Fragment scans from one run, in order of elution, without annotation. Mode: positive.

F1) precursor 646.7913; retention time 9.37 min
111.093	40
117.092	48
157.105	100
186.123	43
196.991	36
215.148	83
228.821	39
238.147	37
251.118	36
256.150	39
267.851	39
281.153	39
286.859	40
325.212	40
433.283	58
611.024	39
643.091	39
644.447	64

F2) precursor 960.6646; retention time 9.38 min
215.143	6
303.130	3
387.198	3
428.466	3
505.337	7
598.478	3
650.458	4
695.956	5
737.510	3
842.083	3
847.426	3
882.571	3
892.987	3
905.292	4
943.661	3
956.088	3
956.607	4
956.707	5
957.128	4
957.638	6
957.708	4
958.096	3
958.197	10
958.628	7
958.695	9
959.047	5
959.121	5
960.665	100

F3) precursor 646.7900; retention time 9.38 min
125.133	37
147.090	41
186.120	44
247.831	46
265.105	34
267.177	37
276.166	42
307.258	37
333.162	35
363.923	56
393.182	34
410.989	35
437.302	41
445.166	51
453.211	34
525.354	67
554.363	42
563.363	68
643.426	100
644.438	43
644.480	62
644.880	35
645.063	37

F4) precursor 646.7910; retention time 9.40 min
111.060	59
133.076	52
164.091	67
173.077	53
186.118	88
242.186	55
247.045	53
247.829	64
266.840	55
273.196	78
286.863	67
305.874	55
309.274	72
327.141	62
448.301	57
525.344	93
639.143	55
641.932	64
643.348	72
643.575	74
644.014	59
644.425	71
644.475	100

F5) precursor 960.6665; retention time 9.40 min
81.068	3
121.106	4
158.994	5
175.125	3
215.131	3
331.222	3
354.102	3
419.200	3
424.959	3
450.133	3
507.249	3
530.306	3
761.988	3
786.932	4
795.534	4
826.556	3
858.870	4
882.082	5
894.635	4
916.558	3
917.061	5
956.710	3
957.719	7
958.129	5
958.217	7
958.705	6
958.912	3
960.668	100

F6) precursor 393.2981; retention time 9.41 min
92.058	6
101.051	4
109.099	4
142.122	6
149.024	4
149.105	3
168.107	3
173.079	7
193.131	4
195.093	4
233.072	4
311.071	3
340.184	3
352.341	4
359.161	4
367.229	3
376.380	4
377.273	5
391.018	3
391.106	6
391.198	9
391.247	10
391.314	3
393.300	100

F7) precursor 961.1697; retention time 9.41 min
87.044	8
115.075	3
157.128	4
321.245	4
337.343	3
371.243	5
608.462	4
664.470	3
680.476	6
737.518	3
786.420	4
841.468	3
879.101	4
889.366	4
917.351	4
917.631	3
918.923	3
920.092	4
938.849	4
945.835	4
948.711	3
957.691	4
958.116	3
958.206	6
958.706	10
959.186	8
959.651	13
961.167	100

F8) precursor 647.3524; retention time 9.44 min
186.124	92
215.151	54
247.831	100
282.261	23
321.211	26
348.224	27
363.292	25
389.259	31
409.262	35
427.793	24
525.848	27
545.330	27
548.352	23
555.379	27
563.399	23
635.373	26
640.131	26
643.478	37
643.941	36
644.458	36
645.250	35
645.341	28
645.460	90
645.564	32

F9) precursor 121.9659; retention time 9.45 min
79.044	2
95.068	2
96.060	2
106.064	1
121.966	100

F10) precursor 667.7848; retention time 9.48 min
99.116	8
117.092	13
204.154	7
213.112	8
223.107	9
238.076	7
271.852	10
273.190	7
285.121	10
307.266	8
311.294	26
312.306	16
322.223	9
325.133	10
484.332	8
504.452	8
508.417	8
539.335	10
562.361	8
662.453	12
665.329	12
665.429	10
665.537	16
665.636	8
665.779	8
665.924	14
666.255	10
667.785	100

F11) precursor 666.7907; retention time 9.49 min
87.043	28
193.033	31
228.142	28
279.193	33
302.712	33
309.277	75
311.290	100
327.075	49
329.185	34
340.227	44
381.223	30
383.146	33
417.286	32
429.394	30
495.263	32
595.480	33
607.298	36
632.492	29
657.648	34
663.442	36
663.480	43
663.917	32
664.458	42
664.525	42
664.791	29
664.998	30
665.126	32
666.783	91

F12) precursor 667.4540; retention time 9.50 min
108.084	5
134.083	4
171.117	5
176.147	5
211.091	5
238.116	4
244.165	9
267.178	5
273.187	7
311.291	13
328.050	4
438.298	5
496.265	4
505.336	4
584.483	4
638.390	5
648.444	6
656.912	4
658.009	4
664.482	5
664.911	5
665.332	5
665.447	6
665.517	12
665.683	9
665.799	5
665.895	5
667.454	100

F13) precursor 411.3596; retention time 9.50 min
95.088	7
97.099	6
123.043	8
123.114	6
141.091	8
143.082	6
155.107	7
167.066	6
175.105	7
193.192	8
244.173	7
248.246	6
253.140	6
283.114	6
301.141	9
303.915	6
323.233	5
351.171	6
353.130	6
366.408	6
368.307	6
391.210	6
396.414	8
409.169	10
409.219	10
409.263	14
409.352	10
411.361	100

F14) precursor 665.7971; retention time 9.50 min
173.096	42
206.148	52
214.148	45
226.228	44
244.164	44
247.826	53
253.846	43
273.189	48
289.094	39
311.288	94
383.142	43
445.277	48
447.292	94
495.265	51
545.358	36
550.292	38
551.332	40
554.879	40
583.894	39
645.174	51
649.553	44
656.093	71
660.129	57
663.299	60
663.389	53
663.442	100
663.527	49
663.558	43

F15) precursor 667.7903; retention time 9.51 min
101.095	4
153.127	4
179.069	3
186.118	4
215.149	4
253.156	3
267.179	10
267.842	5
286.188	4
293.189	4
311.293	19
360.242	3
421.275	4
497.374	4
545.380	4
552.350	6
620.577	4
625.591	4
653.459	5
655.045	4
662.460	4
665.536	8
665.621	4
665.967	4
667.790	100

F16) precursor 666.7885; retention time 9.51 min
89.056	19
100.066	20
117.091	32
157.125	22
165.063	19
215.153	26
224.245	16
233.175	20
243.175	24
262.197	18
267.166	17
274.172	19
311.296	24
322.679	20
338.732	21
343.155	18
344.231	18
390.259	19
473.981	16
483.326	17
583.900	18
609.392	23
627.596	19
663.483	19
663.516	21
666.784	100

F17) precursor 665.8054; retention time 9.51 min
171.065	31
175.029	33
175.133	35
185.116	31
186.123	44
191.108	46
245.140	51
272.061	35
283.271	31
291.235	36
311.289	100
369.758	38
443.351	39
495.260	52
496.334	35
512.817	35
527.319	31
618.415	31
659.450	45
662.447	32
663.456	48
663.507	75
663.575	32

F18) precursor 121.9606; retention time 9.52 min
84.064	94
103.956	100

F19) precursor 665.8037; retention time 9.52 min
81.031	85
115.073	57
117.092	41
186.120	88
244.172	84
248.167	94
267.177	95
283.267	42
287.863	51
311.298	95
322.223	41
331.729	45
364.255	54
389.242	54
496.852	48
582.915	44
629.436	54
641.429	46
646.492	42
662.522	45
663.448	76
663.515	100

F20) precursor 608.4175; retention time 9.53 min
117.961	8
135.100	6
243.166	10
253.191	6
283.272	6
308.273	8
310.305	6
315.153	8
326.300	6
328.139	6
344.327	7
348.179	6
351.196	7
437.288	10
446.875	9
447.325	6
529.541	6
561.280	7
604.874	7
605.230	6
605.378	6
605.432	11
605.766	9
605.928	6
606.337	10
606.401	18
606.677	6
608.420	100

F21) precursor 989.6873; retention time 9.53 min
309.274	7
331.269	5
339.023	6
505.383	7
514.362	6
561.421	6
603.430	6
605.424	5
611.364	5
666.382	5
825.478	6
850.580	7
886.980	9
908.104	6
910.609	5
911.122	5
960.165	8
985.308	5
985.737	5
986.485	7
986.654	7
986.704	6
986.772	9
987.198	17
987.329	5
987.705	15
987.770	5
989.685	100

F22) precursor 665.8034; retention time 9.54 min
117.092	45
159.147	34
186.121	100
227.818	34
233.180	38
247.832	29
286.857	52
305.867	37
311.292	71
325.211	43
339.225	32
380.237	29
383.137	30
383.256	29
576.965	33
582.841	41
607.364	33
611.491	27
634.798	28
663.315	29
663.470	91
663.511	85

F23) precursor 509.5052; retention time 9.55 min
113.062	7
120.943	8
141.020	8
207.137	10
216.168	8
223.088	10
226.226	10
234.888	8
248.172	10
254.206	11
254.249	60
255.247	8
270.168	10
271.274	25
272.274	19
281.300	13
282.279	67
283.289	33
293.135	7
299.300	23
345.116	9
395.096	9
447.304	8
488.367	8
507.323	9
507.351	8
507.466	8
509.506	100

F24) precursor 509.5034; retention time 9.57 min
123.080	5
124.078	5
132.083	7
149.056	6
226.220	23
230.133	5
252.964	5
253.266	15
254.248	31
261.078	5
271.269	9
282.284	42
283.288	5
299.301	9
310.313	7
333.158	5
338.371	5
339.183	5
345.083	5
382.097	5
403.274	4
447.275	7
453.294	6
464.257	4
472.307	5
474.362	5
506.417	4
509.503	100

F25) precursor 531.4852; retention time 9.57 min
139.073	6
176.067	9
195.123	9
217.111	9
221.998	9
245.080	7
255.154	6
273.158	7
293.172	5
296.189	6
322.246	8
334.818	7
340.055	8
361.267	8
373.204	7
403.258	6
470.259	6
489.249	8
513.247	8
521.368	7
528.330	5
529.029	6
529.257	9
529.294	14
529.354	6
529.416	11
529.480	12
531.483	100

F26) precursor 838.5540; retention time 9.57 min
99.083	7
157.123	5
169.130	8
179.035	8
199.127	5
202.111	7
309.278	9
439.235	6
504.264	6
520.276	5
529.482	6
621.300	7
673.468	6
673.949	6
687.731	6
734.443	6
750.998	10
757.541	6
804.024	6
826.516	6
834.519	5
835.087	5
835.219	6
835.557	10
836.064	12
836.518	7
836.573	12
838.549	100

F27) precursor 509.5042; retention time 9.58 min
101.108	7
136.042	8
137.060	7
173.088	11
185.040	9
214.071	7
225.150	7
226.213	12
233.109	7
238.221	8
243.233	7
253.260	13
254.248	50
259.001	7
271.272	18
281.301	10
282.280	50
294.111	7
299.303	20
300.301	11
309.330	7
310.312	19
327.339	17
341.161	7
341.193	8
481.279	7
507.283	15
509.509	100

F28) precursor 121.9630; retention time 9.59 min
80.929	3
121.965	100

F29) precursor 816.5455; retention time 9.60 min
117.088	9
189.122	9
236.163	10
273.697	12
283.307	10
309.280	18
322.211	12
335.983	10
345.146	11
435.265	10
531.500	9
557.368	12
563.386	10
612.401	12
666.331	10
674.758	9
728.516	10
758.005	10
760.463	11
812.532	11
813.013	9
813.338	9
813.482	9
813.656	12
814.072	17
814.559	32
814.989	11
816.539	100

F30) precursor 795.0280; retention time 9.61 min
113.058	9
175.139	8
182.966	8
233.175	8
251.178	12
307.263	21
309.281	15
329.132	9
401.266	8
424.044	8
432.881	8
435.273	8
475.324	8
570.405	8
625.310	17
662.453	12
699.353	9
724.487	11
728.998	9
757.524	8
791.053	17
791.558	12
792.051	12
792.550	11
793.059	22
793.415	16
793.507	13
795.030	100

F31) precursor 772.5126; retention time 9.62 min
89.060	8
101.075	9
224.889	10
226.953	11
247.822	11
254.925	9
285.197	8
295.193	8
307.261	15
309.275	13
323.263	9
325.319	9
497.344	8
657.174	9
720.832	10
754.149	9
762.043	8
768.484	11
768.547	13
769.357	8
769.479	13
769.538	12
769.582	10
769.628	11
770.385	12
770.536	13
770.832	10
772.512	100

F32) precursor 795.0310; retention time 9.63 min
125.096	14
177.090	13
179.067	13
186.135	20
205.154	18
307.265	12
309.252	14
325.279	12
327.079	13
331.237	13
336.726	13
357.276	12
394.762	14
493.329	22
545.300	13
622.783	13
625.318	15
702.069	12
713.435	12
779.315	14
782.851	14
791.524	14
792.039	28
792.451	13
792.514	41
793.072	30
793.493	14
795.028	100

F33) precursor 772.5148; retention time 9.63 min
157.086	9
205.113	9
214.073	9
261.186	7
263.238	14
307.264	12
308.270	13
309.126	7
309.278	7
310.286	8
333.211	8
339.898	7
381.152	7
437.238	7
482.300	8
489.318	8
515.213	9
523.052	8
588.533	7
715.402	7
769.034	22
769.374	11
769.515	10
769.576	11
770.048	23
770.379	9
770.544	14
772.513	100

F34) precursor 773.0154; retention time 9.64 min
108.084	9
123.044	12
123.115	7
223.082	11
270.316	8
279.149	11
283.268	8
301.270	8
307.260	14
309.279	23
349.204	10
415.259	8
437.214	10
461.207	9
651.371	8
672.177	10
693.980	8
737.033	8
769.442	10
769.518	10
769.632	11
770.042	10
770.201	12
770.319	8
770.541	16
770.612	8
771.486	15
773.014	100

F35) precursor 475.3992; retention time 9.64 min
121.020	9
121.107	7
139.015	12
151.024	11
153.004	16
155.007	10
155.989	11
171.013	19
173.045	8
191.105	7
207.085	10
209.139	15
235.140	8
240.113	12
261.147	9
299.127	9
302.951	12
370.122	12
390.335	7
391.299	8
411.290	9
445.353	9
454.259	7
459.461	7
460.305	9
473.243	10
473.360	30
475.405	100

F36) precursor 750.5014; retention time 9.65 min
108.085	7
149.130	7
153.128	8
195.093	7
224.991	7
257.976	9
271.978	6
275.207	8
279.813	8
305.215	11
307.264	15
309.276	9
333.249	8
344.289	7
355.210	6
554.366	6
569.389	8
579.907	6
612.397	6
667.480	7
678.455	7
746.501	12
746.603	7
747.532	8
747.569	9
748.018	18
748.576	14
750.496	100

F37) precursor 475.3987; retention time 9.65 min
80.943	7
116.074	6
121.013	20
137.011	18
138.009	7
150.034	5
152.998	7
155.000	5
165.051	11
169.192	6
171.009	22
172.011	7
177.129	6
188.065	5
223.118	11
239.115	8
257.116	6
265.138	6
270.318	6
373.081	6
412.992	7
419.208	6
430.160	6
472.383	8
472.468	6
473.236	7
473.331	10
475.401	100

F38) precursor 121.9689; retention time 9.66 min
121.966	100
122.070	3
122.096	10

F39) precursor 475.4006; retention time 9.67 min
75.026	3
118.996	2
121.013	8
122.016	5
136.996	6
137.015	7
137.056	3
140.022	2
153.003	9
154.004	3
155.017	8
171.018	10
195.104	2
221.100	2
221.132	2
223.118	10
239.112	5
312.046	2
356.279	2
391.304	4
407.298	2
438.401	2
456.451	2
458.386	2
472.536	3
473.234	2
473.374	7
475.399	100

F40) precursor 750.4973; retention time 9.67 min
163.151	9
228.096	7
241.977	7
257.986	8
307.253	7
309.276	11
323.090	7
357.900	10
365.279	8
391.288	8
483.354	7
551.345	11
596.869	8
692.448	7
693.956	9
717.463	7
720.152	7
736.463	7
740.285	8
746.609	9
747.369	12
747.404	7
747.600	11
748.032	17
748.457	8
748.513	11
748.575	24
750.500	100

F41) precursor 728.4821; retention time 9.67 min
99.081	16
133.101	16
185.115	18
188.143	18
233.063	20
309.279	24
324.324	17
329.818	16
359.174	16
361.251	16
371.165	16
393.158	16
413.276	18
437.281	18
455.287	18
468.302	18
505.227	16
665.527	18
671.464	18
672.459	19
685.440	28
696.781	19
698.992	18
725.522	17
726.010	88
726.473	26
726.505	32
728.486	100

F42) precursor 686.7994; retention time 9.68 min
80.055	9
87.044	8
99.079	9
101.094	7
122.935	7
174.057	7
211.057	8
228.819	9
231.055	7
244.105	8
244.162	11
254.070	7
259.113	9
272.178	14
279.143	8
283.721	12
313.176	8
327.176	11
386.229	9
389.256	8
438.784	9
658.418	10
668.433	8
683.481	17
684.466	25
684.815	7
684.964	15
686.800	100

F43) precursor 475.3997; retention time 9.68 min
121.011	16
122.015	8
124.086	2
137.009	11
138.010	3
139.016	2
143.098	5
153.001	15
154.011	4
155.020	5
171.014	17
172.015	7
195.090	2
201.066	2
218.109	3
221.104	3
333.293	3
357.260	3
391.314	2
420.201	2
430.237	3
444.213	4
457.392	4
459.401	3
473.249	6
473.350	8
473.401	3
475.402	100

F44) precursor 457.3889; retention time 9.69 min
118.998	30
120.994	14
121.012	98
122.010	17
137.007	100
138.007	33
140.007	14
153.002	73
155.021	34
156.015	14
171.013	81
173.007	23
189.070	13
206.109	18
209.079	24
223.118	100
224.120	17
236.970	14
239.112	56
307.041	14
319.193	15
326.125	18
377.316	14
391.263	25
391.300	32
392.306	15
455.180	14
455.321	20

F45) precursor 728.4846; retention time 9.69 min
96.917	7
123.037	8
293.137	8
307.263	7
309.289	9
310.284	16
310.318	7
320.188	7
337.198	8
339.152	7
358.167	8
397.191	10
399.176	7
485.849	8
511.353	9
533.492	7
560.324	7
632.422	10
671.553	7
675.531	7
685.439	12
699.168	10
723.228	8
725.422	23
725.527	9
725.601	13
726.260	7
728.488	100

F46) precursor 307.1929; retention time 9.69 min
305.157	100

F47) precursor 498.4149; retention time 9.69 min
121.015	27
137.009	19
153.003	19
154.005	5
155.018	11
171.015	16
172.010	5
223.119	15
224.120	7
239.117	6
391.306	5
392.305	5
457.393	5
475.345	4
475.401	100
476.403	39
477.405	20

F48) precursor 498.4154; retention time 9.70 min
121.014	41
137.007	22
153.002	21
155.017	6
171.015	28
223.121	6
239.112	4
391.305	7
457.387	4
475.398	100
476.400	37
477.400	13

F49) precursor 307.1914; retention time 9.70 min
283.176	7
305.157	100

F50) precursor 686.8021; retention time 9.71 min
115.076	6
141.128	6
181.086	7
185.118	10
203.140	6
237.106	8
243.161	8
244.167	6
269.138	7
271.211	7
306.213	8
349.270	6
387.355	6
503.319	7
558.297	6
603.897	8
623.352	6
649.876	6
671.772	6
683.355	6
683.472	8
683.563	6
684.461	51
684.662	6
684.805	14
684.964	27
685.147	10
686.796	100

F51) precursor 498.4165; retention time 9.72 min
121.012	26
137.008	26
153.003	20
155.018	30
171.015	11
172.017	4
223.118	9
239.113	8
381.340	5
391.296	7
392.312	9
475.398	100
476.404	32
477.395	11
